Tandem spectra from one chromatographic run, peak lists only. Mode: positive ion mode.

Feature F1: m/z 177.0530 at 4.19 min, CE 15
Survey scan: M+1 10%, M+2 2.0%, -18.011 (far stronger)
msms = {56.9763: 59, 78.9837: 100, 98.9905: 20, 103.0193: 34, 113.0045: 95, 115.0195: 28, 116.9993: 78, 118.9959: 18, 123.0882: 21, 127.0229: 23, 129.0352: 93, 131.0146: 37, 159.0410: 27, 160.0442: 33}

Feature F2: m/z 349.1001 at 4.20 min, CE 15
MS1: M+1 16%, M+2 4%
msms = {122.9547: 32, 138.9483: 100, 148.9663: 13, 156.9590: 31, 162.9844: 57, 163.9838: 19, 164.9640: 36, 176.9644: 18, 180.9962: 17, 190.9776: 51, 200.9954: 33, 219.0067: 45, 221.0061: 15, 261.0522: 71}

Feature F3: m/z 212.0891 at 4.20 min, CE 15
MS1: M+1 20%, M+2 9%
msms = {78.9838: 69, 97.0754: 46, 110.0561: 39, 113.1055: 77, 116.9993: 36, 119.0131: 26, 126.1000: 38, 127.1037: 33, 140.9671: 100, 152.9989: 95, 159.0403: 26, 170.9742: 49, 193.1369: 51}

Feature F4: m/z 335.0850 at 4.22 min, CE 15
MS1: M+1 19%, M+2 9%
msms = {79.0546: 11, 122.9537: 32, 138.9485: 100, 140.9658: 9, 156.9586: 29, 159.0436: 24, 162.9843: 28, 164.9627: 18, 190.9773: 20, 194.9725: 13, 200.9990: 16, 219.0081: 48, 220.9873: 10, 261.0512: 51}

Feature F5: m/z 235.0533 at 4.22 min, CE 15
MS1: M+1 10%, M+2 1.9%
msms = {64.9858: 13, 138.9479: 100, 139.0030: 13, 139.9483: 11, 140.9656: 16, 156.9585: 20, 159.0444: 13, 164.9615: 25, 165.9758: 12, 167.1575: 14, 168.9938: 13, 182.9743: 17, 184.9867: 22, 235.0537: 33}

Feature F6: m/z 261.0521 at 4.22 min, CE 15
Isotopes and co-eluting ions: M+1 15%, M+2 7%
msms = {78.9842: 41, 104.9435: 22, 122.9547: 82, 123.9538: 22, 128.0500: 29, 138.9469: 100, 139.9490: 25, 140.9632: 23, 156.9586: 34, 161.1239: 29, 162.9837: 40, 172.9690: 27, 174.9840: 21, 200.9984: 43}

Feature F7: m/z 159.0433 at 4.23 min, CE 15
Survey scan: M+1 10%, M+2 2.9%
msms = {78.9833: 30, 79.0528: 37, 86.9880: 91, 87.0268: 84, 92.9998: 25, 101.0049: 22, 103.0022: 29, 103.0184: 49, 104.9997: 24, 105.0158: 52, 113.0027: 22, 116.9991: 100, 133.0277: 30, 159.0446: 98}

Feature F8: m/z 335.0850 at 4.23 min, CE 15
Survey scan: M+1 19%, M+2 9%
msms = {122.9539: 31, 131.0131: 9, 138.9487: 100, 156.9577: 31, 159.0450: 9, 162.9833: 20, 164.9628: 22, 190.9772: 20, 194.9707: 11, 200.9982: 12, 202.9778: 10, 219.0079: 41, 261.0527: 49, 262.0560: 11}

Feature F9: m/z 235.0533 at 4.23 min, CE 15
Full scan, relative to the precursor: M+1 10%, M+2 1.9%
msms = {80.0493: 11, 113.0029: 11, 120.9389: 21, 130.9588: 16, 131.0124: 12, 138.9466: 52, 138.9510: 57, 144.9643: 22, 148.9662: 11, 164.1115: 18, 178.9569: 17, 202.0828: 22, 219.0077: 13, 235.0513: 100}

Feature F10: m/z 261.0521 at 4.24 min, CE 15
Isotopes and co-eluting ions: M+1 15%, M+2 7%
msms = {78.9845: 41, 108.9924: 17, 117.8947: 17, 122.9562: 14, 138.9437: 26, 138.9488: 31, 139.9502: 21, 140.9650: 34, 143.0786: 15, 146.9543: 48, 162.9864: 29, 176.9988: 21, 190.9782: 100, 201.0031: 14}

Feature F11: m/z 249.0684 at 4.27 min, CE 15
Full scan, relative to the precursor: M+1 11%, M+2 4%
msms = {57.0546: 67, 58.9668: 92, 60.9067: 69, 65.9142: 100, 111.0548: 73, 135.0732: 68, 137.0467: 64, 137.0643: 59, 140.9630: 59, 144.9610: 63, 145.8417: 76, 183.9535: 77, 213.7878: 63, 233.0471: 56}

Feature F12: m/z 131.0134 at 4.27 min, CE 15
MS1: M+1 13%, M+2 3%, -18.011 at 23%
msms = {52.8300: 65, 62.9902: 79, 66.6884: 44, 82.2667: 65, 89.2278: 100, 91.7667: 67, 107.9393: 44, 119.0697: 53}

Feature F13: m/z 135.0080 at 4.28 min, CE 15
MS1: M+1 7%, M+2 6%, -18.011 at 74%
msms = {55.0190: 71, 86.9911: 47, 125.3265: 100}

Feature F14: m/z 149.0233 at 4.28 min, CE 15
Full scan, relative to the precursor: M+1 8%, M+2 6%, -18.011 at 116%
msms = {53.0025: 23, 77.0058: 100, 78.0030: 18, 78.9867: 39, 80.9024: 38, 85.9019: 18, 96.1121: 20, 120.0619: 19}

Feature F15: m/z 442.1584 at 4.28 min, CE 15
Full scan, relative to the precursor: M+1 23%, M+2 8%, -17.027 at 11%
msms = {95.0851: 9, 116.9969: 12, 131.0127: 18, 135.0079: 33, 159.0435: 100, 161.0404: 21, 177.0540: 24, 188.1235: 16, 209.1277: 11, 261.0498: 17, 334.1638: 12, 391.0472: 12, 400.2862: 13, 406.8235: 10}

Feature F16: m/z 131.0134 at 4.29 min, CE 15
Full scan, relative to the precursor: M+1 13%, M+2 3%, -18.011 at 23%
msms = {111.0084: 16, 113.0422: 100}

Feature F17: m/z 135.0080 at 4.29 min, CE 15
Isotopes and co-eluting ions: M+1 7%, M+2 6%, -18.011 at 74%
msms = {78.9847: 100, 107.0050: 40, 125.6626: 39}

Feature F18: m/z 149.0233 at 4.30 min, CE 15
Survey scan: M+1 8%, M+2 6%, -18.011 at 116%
msms = {77.0035: 33, 78.0092: 73, 88.0748: 61, 93.0007: 35, 132.0776: 33, 132.9917: 100}

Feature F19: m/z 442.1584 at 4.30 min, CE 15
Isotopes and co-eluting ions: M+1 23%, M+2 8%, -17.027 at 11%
msms = {131.0131: 16, 135.0047: 22, 135.0102: 16, 158.0633: 23, 159.0444: 100, 182.0750: 23, 202.0349: 32, 205.0284: 27, 216.1255: 37, 218.9341: 17, 229.0973: 27, 324.1401: 35, 351.8097: 27, 391.0421: 34}

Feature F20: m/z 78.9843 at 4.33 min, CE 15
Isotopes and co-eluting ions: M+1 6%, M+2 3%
msms = {50.0650: 57, 51.0838: 73, 54.0192: 51, 54.3363: 54, 55.5316: 79, 57.1519: 61, 58.5456: 46, 63.8521: 54, 65.3873: 50, 69.4584: 48, 70.1891: 100, 71.6153: 83, 74.3737: 86, 74.6575: 61}

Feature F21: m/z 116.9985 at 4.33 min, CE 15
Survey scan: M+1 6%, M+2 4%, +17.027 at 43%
msms = {70.9485: 26, 73.0397: 26, 94.4560: 100, 95.6274: 57}

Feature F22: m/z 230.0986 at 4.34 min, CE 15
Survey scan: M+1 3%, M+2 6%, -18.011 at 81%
msms = {77.0069: 100, 78.9849: 88, 85.0747: 90, 113.0012: 54, 113.0055: 54, 113.1057: 43, 115.0186: 69, 116.9282: 55, 119.0145: 59, 119.0603: 45, 121.9720: 63, 138.9823: 69, 138.9870: 74, 160.0393: 59}

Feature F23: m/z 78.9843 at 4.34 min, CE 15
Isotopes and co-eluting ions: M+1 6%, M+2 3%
msms = {77.6551: 100}

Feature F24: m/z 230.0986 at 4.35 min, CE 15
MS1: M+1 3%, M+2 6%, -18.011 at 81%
msms = {70.0635: 43, 90.9667: 26, 116.9976: 100, 122.9912: 29, 125.0250: 36, 152.9997: 24, 156.1474: 85, 159.0440: 37, 168.9957: 23, 169.0933: 22, 183.0132: 23, 196.0362: 26, 197.0076: 23, 214.1944: 37}

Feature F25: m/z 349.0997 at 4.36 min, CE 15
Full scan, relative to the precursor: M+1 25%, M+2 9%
msms = {79.0537: 20, 122.9557: 55, 137.9436: 18, 138.9500: 100, 156.9594: 25, 164.9643: 28, 182.9910: 20, 190.9758: 24, 200.9968: 42, 202.0085: 22, 219.0101: 61, 220.0108: 30, 261.0537: 52, 285.2271: 18}

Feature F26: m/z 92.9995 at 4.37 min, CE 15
msms = {77.8734: 87, 89.3630: 100}

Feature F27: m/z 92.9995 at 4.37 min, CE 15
msms = {78.6485: 100}

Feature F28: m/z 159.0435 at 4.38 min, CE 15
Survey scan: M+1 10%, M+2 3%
msms = {62.9915: 46, 74.9126: 31, 78.9855: 42, 79.8824: 43, 80.8808: 30, 91.0209: 38, 101.0035: 36, 103.0191: 32, 116.9808: 44, 116.9971: 39, 131.0480: 32, 139.1459: 38, 143.8774: 43, 159.0424: 100}

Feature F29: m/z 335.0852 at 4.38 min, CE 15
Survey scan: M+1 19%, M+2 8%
msms = {122.9544: 46, 138.9485: 100, 140.9648: 17, 156.9585: 29, 157.9607: 9, 159.0438: 20, 162.9829: 22, 164.9620: 21, 190.9782: 26, 194.9710: 13, 200.9975: 22, 219.0073: 48, 220.0053: 12, 261.0524: 66}

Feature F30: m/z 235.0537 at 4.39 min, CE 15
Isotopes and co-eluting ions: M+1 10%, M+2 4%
msms = {120.9371: 18, 120.9429: 88, 138.9496: 100, 139.9482: 58, 148.9704: 36, 156.9557: 29, 159.0435: 17, 162.0968: 28, 164.9672: 22, 171.0275: 22, 177.0762: 20, 187.0176: 42, 194.9758: 22, 235.0525: 18}

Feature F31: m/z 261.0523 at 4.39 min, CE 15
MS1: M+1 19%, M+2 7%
msms = {79.0536: 28, 104.9454: 41, 127.1275: 25, 134.9540: 29, 138.9499: 100, 139.9480: 49, 140.9646: 26, 146.9892: 55, 162.9846: 74, 164.9634: 67, 179.9757: 33, 190.9794: 29, 200.9999: 70, 219.0051: 35}

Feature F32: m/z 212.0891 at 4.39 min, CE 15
msms = {77.0058: 47, 84.0682: 29, 104.9464: 29, 110.9514: 39, 118.9971: 16, 122.9537: 100, 138.9442: 27, 140.9604: 28, 152.9628: 21, 156.9576: 31, 157.9570: 20, 158.0565: 35, 194.9703: 21, 199.0897: 22}

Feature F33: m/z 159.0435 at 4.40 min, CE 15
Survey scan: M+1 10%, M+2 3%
msms = {62.9919: 100, 77.0055: 45, 85.0100: 54, 85.0732: 51, 89.0054: 54, 92.9998: 45, 101.0077: 40, 103.0209: 37, 115.0225: 63, 116.9985: 67, 129.0325: 58, 131.0134: 78, 133.0489: 70, 139.0172: 43}

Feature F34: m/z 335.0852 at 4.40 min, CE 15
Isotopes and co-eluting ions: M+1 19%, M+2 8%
msms = {78.9848: 11, 122.9547: 24, 138.9485: 100, 140.9641: 19, 156.9583: 36, 159.0442: 13, 162.9841: 27, 164.9628: 30, 190.9784: 28, 194.9732: 23, 200.9976: 26, 202.9751: 11, 219.0078: 49, 261.0522: 56}

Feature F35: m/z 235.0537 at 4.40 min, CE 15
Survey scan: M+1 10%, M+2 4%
msms = {122.9548: 34, 123.9821: 19, 125.0703: 14, 132.0776: 29, 135.0117: 21, 136.9719: 49, 138.9495: 100, 143.0309: 18, 148.9693: 14, 152.1131: 20, 156.9604: 23, 158.9735: 15, 191.0866: 39}

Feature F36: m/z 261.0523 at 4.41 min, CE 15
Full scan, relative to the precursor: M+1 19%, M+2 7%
msms = {78.9848: 44, 81.0531: 73, 103.0222: 73, 122.9524: 78, 122.9573: 65, 134.9532: 46, 138.9490: 100, 162.9835: 92, 164.9615: 47, 164.9660: 61, 176.9616: 49, 205.9914: 60, 227.0808: 83, 246.0740: 62}

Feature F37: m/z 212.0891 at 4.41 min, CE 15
msms = {90.9020: 34, 96.9936: 27, 97.0763: 65, 104.0484: 21, 104.9442: 31, 105.9439: 52, 111.0899: 29, 124.9721: 26, 126.1013: 29, 135.0126: 39, 140.9648: 100, 152.8331: 32, 176.0699: 49, 183.0101: 21}

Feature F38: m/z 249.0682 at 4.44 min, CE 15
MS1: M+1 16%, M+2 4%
msms = {78.0308: 80, 85.9721: 92, 89.0027: 83, 105.0807: 80, 155.8502: 85, 156.9840: 83, 162.9888: 89, 163.9985: 79, 167.9584: 77, 182.8898: 82, 189.2176: 77, 205.1423: 100, 214.0817: 89, 233.7810: 76}

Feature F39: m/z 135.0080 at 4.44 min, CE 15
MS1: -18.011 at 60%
msms = {62.0757: 44, 76.0414: 100, 93.0015: 56, 108.9445: 74}

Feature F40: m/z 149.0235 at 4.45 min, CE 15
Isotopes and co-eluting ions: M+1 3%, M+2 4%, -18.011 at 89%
msms = {77.0029: 65, 77.0060: 100, 78.9831: 86, 92.9998: 69, 103.9909: 63, 105.0314: 77, 109.0746: 80, 119.0124: 60, 132.0503: 55}

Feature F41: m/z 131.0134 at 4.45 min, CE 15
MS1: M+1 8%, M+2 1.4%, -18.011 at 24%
msms = {78.9841: 43, 88.0743: 55, 104.1174: 100}

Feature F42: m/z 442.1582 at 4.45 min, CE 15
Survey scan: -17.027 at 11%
msms = {78.9867: 6, 95.0853: 7, 107.0005: 8, 116.9958: 9, 135.0050: 6, 135.0093: 14, 159.0429: 100, 177.0564: 15, 286.1564: 6, 300.1724: 6, 351.3530: 6, 365.2966: 9, 401.2148: 7, 439.4335: 6}

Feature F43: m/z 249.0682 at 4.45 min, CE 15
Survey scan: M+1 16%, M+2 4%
msms = {83.9715: 38, 128.1176: 67, 136.0059: 100, 144.0728: 32, 146.0764: 45, 156.9758: 82, 166.1423: 47, 168.0197: 72, 176.9665: 33, 180.0977: 46, 184.0356: 28, 203.1250: 30, 205.1376: 73}

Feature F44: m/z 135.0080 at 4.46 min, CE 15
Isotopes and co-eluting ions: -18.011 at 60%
msms = {78.9848: 100, 81.5480: 56, 126.2212: 61}

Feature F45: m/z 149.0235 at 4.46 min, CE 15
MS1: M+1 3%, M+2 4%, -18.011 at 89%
msms = {62.9902: 38, 77.0064: 33, 88.0763: 98, 119.0126: 40, 122.0840: 100, 134.0793: 52}

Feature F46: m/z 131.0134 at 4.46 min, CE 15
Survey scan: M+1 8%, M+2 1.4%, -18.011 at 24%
msms = {78.9829: 46, 93.0011: 71, 113.0042: 39, 115.9897: 68, 131.0146: 100}

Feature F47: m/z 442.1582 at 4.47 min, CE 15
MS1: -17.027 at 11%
msms = {136.0066: 46, 143.9590: 45, 159.0424: 100, 160.0445: 39, 163.2141: 61, 169.1024: 43, 177.0519: 41, 178.1273: 35, 190.9309: 28, 242.1897: 32, 249.0499: 20, 285.1368: 25, 382.3062: 35, 406.0175: 25}

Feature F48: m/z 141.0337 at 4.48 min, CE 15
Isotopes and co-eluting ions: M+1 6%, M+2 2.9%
msms = {59.5900: 55, 60.6364: 68, 101.5958: 97, 118.2873: 52, 123.1222: 100, 128.0584: 48, 133.1851: 52}

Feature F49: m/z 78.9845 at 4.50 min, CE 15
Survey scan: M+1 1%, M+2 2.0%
msms = {56.2079: 82, 67.3661: 100}

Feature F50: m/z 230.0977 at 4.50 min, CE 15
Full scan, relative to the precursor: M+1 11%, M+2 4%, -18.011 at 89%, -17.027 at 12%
msms = {78.9852: 25, 106.9610: 54, 116.9985: 68, 129.0337: 28, 132.9921: 26, 152.9993: 48, 156.0195: 33, 159.0413: 100, 160.0448: 43, 185.0890: 69, 189.9141: 30, 197.0747: 59, 199.0065: 46, 211.1106: 31}

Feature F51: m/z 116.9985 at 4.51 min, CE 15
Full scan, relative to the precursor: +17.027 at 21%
msms = {86.7838: 100}

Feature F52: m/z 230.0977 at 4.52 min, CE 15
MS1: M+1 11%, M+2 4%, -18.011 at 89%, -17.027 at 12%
msms = {50.9348: 38, 62.9917: 94, 92.0369: 40, 103.0181: 48, 132.0139: 100, 138.9875: 65, 141.0451: 65, 144.0189: 40, 156.1452: 52, 156.9922: 52, 159.0403: 54, 159.0482: 54, 214.1949: 48, 216.2086: 42}

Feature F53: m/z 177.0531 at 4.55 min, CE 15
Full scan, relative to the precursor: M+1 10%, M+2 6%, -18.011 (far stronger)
msms = {62.9909: 29, 63.0719: 41, 78.9838: 71, 86.9893: 48, 101.0028: 21, 104.9992: 37, 113.0057: 24, 117.0015: 27, 119.1270: 39, 123.0082: 20, 131.0136: 100, 135.0076: 25, 159.0441: 83, 160.0438: 27}

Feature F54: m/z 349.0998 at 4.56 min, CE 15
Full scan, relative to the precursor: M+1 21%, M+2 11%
msms = {122.9533: 36, 138.9483: 78, 148.9691: 13, 156.9558: 50, 162.9845: 22, 188.9974: 18, 190.9754: 14, 190.9807: 45, 190.9943: 22, 200.9973: 63, 202.0005: 15, 219.0076: 100, 261.0497: 33, 261.0555: 35}

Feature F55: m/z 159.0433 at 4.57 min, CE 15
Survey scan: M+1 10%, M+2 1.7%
msms = {62.9905: 98, 86.9881: 45, 87.0264: 68, 87.9016: 62, 92.0041: 50, 92.9261: 40, 94.9319: 42, 97.0091: 46, 102.1156: 46, 115.0192: 57, 116.9996: 60, 125.9660: 40, 131.0112: 91, 159.0416: 100}

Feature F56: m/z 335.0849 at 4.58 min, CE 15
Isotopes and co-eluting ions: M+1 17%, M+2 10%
msms = {122.9547: 18, 138.9487: 100, 146.9559: 15, 156.9581: 36, 159.0437: 16, 162.9834: 28, 164.9639: 21, 190.9778: 16, 194.9722: 16, 200.9977: 24, 202.9770: 17, 219.0079: 47, 220.9856: 14, 261.0530: 58}

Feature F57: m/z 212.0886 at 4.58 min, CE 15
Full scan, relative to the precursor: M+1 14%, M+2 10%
msms = {78.9842: 84, 96.9492: 35, 114.0366: 100, 122.9588: 85, 125.9710: 26, 130.1306: 21, 135.0096: 37, 138.9438: 30, 138.9490: 23, 159.0432: 27, 169.1399: 37, 176.0699: 43, 187.0696: 35, 197.0628: 40}

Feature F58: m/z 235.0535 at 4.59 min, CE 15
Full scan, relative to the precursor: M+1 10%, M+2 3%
msms = {111.0280: 8, 116.9984: 11, 122.9519: 8, 134.0915: 8, 138.9499: 100, 139.9505: 15, 156.9590: 25, 180.9961: 10, 182.9866: 11, 188.9953: 8, 190.9782: 20, 194.9734: 8, 218.0418: 9, 235.0562: 67}

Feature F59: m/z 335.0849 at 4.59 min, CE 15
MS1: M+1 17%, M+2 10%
msms = {122.9542: 36, 138.9490: 100, 140.9661: 15, 156.9575: 42, 159.0439: 30, 162.9841: 17, 164.9635: 29, 190.9774: 27, 194.9712: 12, 200.9959: 29, 202.9783: 23, 219.0083: 49, 220.0087: 11, 261.0507: 61}

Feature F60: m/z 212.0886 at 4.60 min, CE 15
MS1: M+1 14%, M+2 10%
msms = {55.9478: 58, 78.9863: 59, 97.0742: 79, 111.0921: 48, 122.9549: 100, 122.9954: 56, 126.0993: 68, 138.9500: 81, 152.1126: 42, 153.0048: 54, 156.9609: 50, 169.1389: 37, 176.0691: 43, 195.1573: 66}

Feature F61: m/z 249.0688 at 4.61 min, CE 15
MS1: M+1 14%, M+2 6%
msms = {54.0659: 53, 67.0551: 72, 69.0720: 78, 78.9848: 58, 82.1073: 70, 115.8682: 67, 122.9549: 59, 151.0383: 60, 188.1518: 65, 189.2297: 77, 195.9231: 56, 210.0863: 68, 212.1891: 60, 222.7458: 100}

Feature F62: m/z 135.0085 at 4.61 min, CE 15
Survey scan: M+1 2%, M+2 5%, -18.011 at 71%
msms = {71.0141: 68, 78.9841: 41, 119.0317: 100, 120.0046: 54}

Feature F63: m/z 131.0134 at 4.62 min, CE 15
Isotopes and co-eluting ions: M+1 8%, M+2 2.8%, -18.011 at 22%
msms = {71.0357: 100, 76.9528: 22, 89.0372: 30, 92.9999: 37, 103.0209: 37, 105.8769: 33, 114.0114: 55}

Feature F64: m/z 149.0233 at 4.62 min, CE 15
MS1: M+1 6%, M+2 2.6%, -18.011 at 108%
msms = {78.0072: 34, 89.0033: 47, 92.9999: 68, 93.9973: 35, 104.9991: 35, 109.0130: 26, 114.9986: 22, 119.0160: 100, 133.9991: 29, 136.0801: 28}

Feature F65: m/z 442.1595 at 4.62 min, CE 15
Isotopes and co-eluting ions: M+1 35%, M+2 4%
msms = {78.9844: 19, 113.0020: 17, 115.0196: 12, 117.0679: 15, 126.1010: 13, 131.0140: 11, 159.0425: 100, 159.0470: 47, 177.0559: 28, 203.7948: 15, 223.1458: 12, 238.0952: 18, 323.1184: 16, 359.1655: 22}

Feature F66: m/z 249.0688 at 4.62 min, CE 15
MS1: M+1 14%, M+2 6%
msms = {97.0735: 45, 111.0464: 37, 122.0814: 53, 122.9545: 62, 138.9507: 100, 142.0410: 62, 144.0826: 79, 146.9896: 47, 190.9744: 47, 220.9853: 49, 222.0652: 42, 231.0827: 53, 238.9250: 58, 249.0671: 83}

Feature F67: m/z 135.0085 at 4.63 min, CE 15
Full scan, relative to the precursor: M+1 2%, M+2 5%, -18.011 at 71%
msms = {70.0672: 54, 78.9841: 61, 94.0651: 100, 119.0598: 86}

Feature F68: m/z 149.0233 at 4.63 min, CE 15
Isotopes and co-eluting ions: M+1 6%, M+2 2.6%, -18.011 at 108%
msms = {62.9902: 26, 77.0055: 100, 97.0754: 28, 110.0690: 46, 114.0881: 25, 134.0011: 19}

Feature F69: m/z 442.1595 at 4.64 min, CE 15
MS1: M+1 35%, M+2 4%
msms = {62.9901: 25, 116.9983: 47, 159.0425: 100, 159.0470: 46, 166.0730: 24, 174.1813: 28, 189.0341: 39, 219.9403: 24, 220.2679: 42, 231.0571: 54, 235.0560: 29, 274.2162: 24, 298.2680: 21, 314.9000: 29}

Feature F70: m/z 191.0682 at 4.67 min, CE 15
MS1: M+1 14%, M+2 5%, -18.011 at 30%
msms = {62.9897: 39, 67.0556: 23, 77.0061: 34, 87.9857: 23, 93.0009: 55, 101.0032: 22, 103.0179: 27, 121.0102: 23, 129.0328: 47, 133.0086: 22, 147.0899: 36, 149.0231: 22, 159.0439: 100, 178.8213: 44}

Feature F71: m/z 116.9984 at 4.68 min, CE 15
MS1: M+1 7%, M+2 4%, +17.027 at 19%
msms = {78.9868: 100, 98.9889: 77, 116.9948: 92}

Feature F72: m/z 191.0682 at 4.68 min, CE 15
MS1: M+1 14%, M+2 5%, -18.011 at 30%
msms = {78.9874: 34, 85.0121: 60, 100.0004: 76, 111.1203: 76, 113.0021: 58, 123.0077: 100, 131.0147: 55, 133.0300: 78, 135.0114: 34, 138.9471: 60, 141.0352: 40, 149.1057: 33, 159.0424: 79, 159.0468: 75}

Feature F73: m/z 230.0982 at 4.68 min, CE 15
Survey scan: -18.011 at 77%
msms = {84.0816: 30, 86.9907: 34, 101.0056: 30, 108.9784: 100, 119.0102: 50, 123.0860: 31, 127.0871: 38, 149.0414: 41, 159.0437: 67, 160.0439: 30, 170.0213: 28, 183.0161: 31, 187.1041: 29, 204.1294: 31}

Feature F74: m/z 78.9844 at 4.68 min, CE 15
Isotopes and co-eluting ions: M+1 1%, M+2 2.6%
msms = {64.4013: 100}

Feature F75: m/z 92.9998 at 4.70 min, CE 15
msms = {63.0933: 100}

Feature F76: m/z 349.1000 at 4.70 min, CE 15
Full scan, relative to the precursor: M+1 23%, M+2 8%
msms = {104.9442: 14, 122.9555: 55, 138.9485: 59, 139.9503: 10, 140.9643: 35, 156.9591: 38, 162.9825: 41, 164.9617: 22, 188.9973: 13, 190.9769: 35, 200.9965: 14, 217.0289: 12, 219.0073: 100, 261.0507: 72}

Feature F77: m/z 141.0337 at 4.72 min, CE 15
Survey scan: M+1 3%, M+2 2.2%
msms = {66.1263: 66, 116.4184: 68, 120.5230: 68, 132.4437: 68, 138.5282: 100}

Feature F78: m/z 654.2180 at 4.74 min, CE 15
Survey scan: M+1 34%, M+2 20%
msms = {52.9022: 50, 124.1442: 55, 159.0446: 100, 198.1812: 55, 208.7807: 67, 257.1126: 54, 299.7330: 50, 327.7271: 59, 387.7580: 52, 395.3485: 89, 442.1548: 50, 455.5078: 55, 519.6063: 51, 607.8752: 57}

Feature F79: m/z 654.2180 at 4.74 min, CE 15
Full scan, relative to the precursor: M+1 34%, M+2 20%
msms = {135.0085: 25, 159.0438: 100, 177.0497: 18, 178.0557: 38, 179.9513: 18, 217.1875: 34, 341.8349: 20, 403.4615: 21, 481.8257: 25, 500.0503: 16, 617.0967: 20, 624.0157: 23, 634.3943: 17, 634.7102: 27}

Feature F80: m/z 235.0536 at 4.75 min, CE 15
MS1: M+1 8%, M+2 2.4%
msms = {122.9511: 18, 138.9492: 100, 139.9473: 22, 156.1327: 33, 156.9605: 32, 161.0435: 23, 164.1162: 19, 164.9632: 49, 178.9666: 22, 200.9950: 39, 210.1149: 26, 232.8662: 18, 233.1265: 16, 235.0531: 36}

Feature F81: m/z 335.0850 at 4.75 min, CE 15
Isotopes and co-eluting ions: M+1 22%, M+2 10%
msms = {79.0541: 21, 122.9543: 45, 138.9484: 100, 140.9459: 17, 156.9579: 46, 159.0434: 27, 162.9839: 29, 164.9626: 36, 190.9766: 17, 194.9715: 16, 200.9977: 31, 202.9765: 22, 219.0075: 62, 261.0527: 59}

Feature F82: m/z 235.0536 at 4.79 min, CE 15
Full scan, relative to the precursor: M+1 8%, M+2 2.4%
msms = {113.9498: 25, 118.0874: 52, 123.0057: 32, 136.9710: 60, 138.9464: 96, 139.9839: 40, 140.9652: 38, 146.9537: 33, 182.0159: 55, 190.9764: 38, 194.9752: 88, 195.0094: 32, 199.0589: 28, 235.0554: 100}

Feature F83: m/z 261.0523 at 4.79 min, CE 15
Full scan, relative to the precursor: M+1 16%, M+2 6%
msms = {104.9468: 25, 122.9527: 88, 136.9484: 36, 138.9493: 100, 139.9481: 36, 140.9655: 21, 146.9553: 28, 155.0234: 21, 162.9832: 83, 164.9639: 79, 165.1050: 24, 192.9842: 30, 200.9939: 41, 200.9999: 19}

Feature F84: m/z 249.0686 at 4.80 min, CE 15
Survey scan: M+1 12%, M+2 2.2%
msms = {55.9731: 55, 60.9623: 95, 88.9876: 99, 91.0962: 60, 112.0206: 71, 126.0471: 100, 130.8586: 51, 132.0799: 70, 152.0559: 99, 184.0820: 59, 186.8470: 51, 196.2121: 53, 199.8738: 52, 227.2373: 51}

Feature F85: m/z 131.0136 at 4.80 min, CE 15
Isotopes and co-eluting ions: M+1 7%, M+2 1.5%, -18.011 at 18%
msms = {59.0590: 38, 62.9903: 100, 78.9830: 40, 86.9901: 72, 99.9518: 42}

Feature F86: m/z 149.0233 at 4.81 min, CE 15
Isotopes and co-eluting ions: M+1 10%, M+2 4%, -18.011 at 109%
msms = {77.0046: 100, 77.0082: 13, 84.0892: 27, 92.9978: 38, 111.1155: 25, 134.0000: 27, 149.0205: 29}

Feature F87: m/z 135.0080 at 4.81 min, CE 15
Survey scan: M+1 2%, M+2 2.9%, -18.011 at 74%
msms = {62.9894: 100, 84.0826: 89, 92.9998: 83, 109.0741: 94, 131.0085: 78}

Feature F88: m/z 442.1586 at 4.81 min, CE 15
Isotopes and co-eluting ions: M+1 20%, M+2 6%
msms = {79.0545: 9, 135.0047: 10, 136.0849: 10, 159.0455: 100, 184.0428: 11, 210.0989: 9, 210.1908: 8, 258.1110: 13, 264.1742: 15, 264.9797: 8, 275.9585: 8, 331.9782: 10, 335.0828: 9, 398.9013: 8}

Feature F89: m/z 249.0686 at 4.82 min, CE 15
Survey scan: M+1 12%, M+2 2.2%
msms = {78.9848: 39, 107.9635: 57, 122.9525: 31, 138.1000: 46, 138.9469: 60, 139.0185: 49, 139.1113: 44, 140.9651: 100, 153.1088: 46, 154.9824: 52, 166.0268: 62, 213.0716: 35, 232.9838: 35, 249.0672: 71}

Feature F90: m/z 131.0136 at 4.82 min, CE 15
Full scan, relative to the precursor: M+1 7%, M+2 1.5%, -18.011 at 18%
msms = {52.7570: 40, 68.3249: 45, 92.9989: 100, 104.9984: 36}

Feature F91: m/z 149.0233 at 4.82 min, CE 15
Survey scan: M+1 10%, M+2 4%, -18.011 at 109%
msms = {114.0882: 71, 121.0191: 76, 132.0989: 95, 133.9926: 100}

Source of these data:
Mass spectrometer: Waters SYNAPT G2-S
